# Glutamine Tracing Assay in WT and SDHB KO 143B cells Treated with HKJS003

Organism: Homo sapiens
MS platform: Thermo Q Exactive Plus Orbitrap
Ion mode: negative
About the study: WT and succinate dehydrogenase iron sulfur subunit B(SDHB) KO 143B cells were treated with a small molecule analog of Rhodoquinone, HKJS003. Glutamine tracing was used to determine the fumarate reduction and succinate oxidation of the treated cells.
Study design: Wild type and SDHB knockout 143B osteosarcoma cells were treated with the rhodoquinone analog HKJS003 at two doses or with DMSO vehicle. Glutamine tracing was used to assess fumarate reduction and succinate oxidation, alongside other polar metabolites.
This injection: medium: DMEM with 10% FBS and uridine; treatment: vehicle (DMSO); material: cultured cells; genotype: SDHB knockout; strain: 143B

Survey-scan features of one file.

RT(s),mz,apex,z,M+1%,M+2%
444,205.052,9.2e4,-,-,-
444,254.882,7.5e4,-,-,-
444,362.957,7.4e4,1,15,59
444,187.041,6.4e4,-,-,-
444,99.044,5.7e4,-,-,-
444,360.011,1.7e5,-,-,-
444,304.999,8.9e4,-,-,-
446,318.010,2.5e5,-,-,-
446,211.931,1.5e5,-,-,-
446,239.004,1.3e5,-,-,-
446,284.115,1.2e5,-,-,-
446,253.121,9.5e4,-,-,-
446,438.985,9.1e4,-,-,-
446,171.077,7.2e4,-,-,-
446,369.121,5.7e4,-,-,-
446,260.998,5.3e4,-,-,-
447,209.934,3.6e5,-,-,-
447,168.831,2.6e5,-,-,-
447,138.874,2.6e5,-,-,-
447,303.002,2.6e5,-,-,-
447,200.806,1.9e5,-,-,-
447,198.808,1.2e5,-,-,-
447,116.003,8.8e4,-,-,-
447,212.928,7.6e4,-,-,-
447,119.946,7.4e4,-,-,-
447,251.128,6.3e4,-,-,-
447,406.903,1.4e5,1,26,11
447,232.094,7.8e4,-,-,-
447,284.775,5.8e4,-,-,-
448,155.910,3.3e5,-,-,-
448,338.966,2.6e5,1,16,84
448,136.876,2.6e5,-,-,-
448,152.883,2.1e5,-,-,-
448,329.923,1.9e5,-,-,-
448,312.091,1.8e5,-,-,-
448,150.886,1.7e5,-,-,-
448,270.798,1.4e5,-,-,-
448,349.017,1.3e5,-,-,-
448,201.088,1.1e5,-,-,-
448,140.871,1.0e5,-,-,-
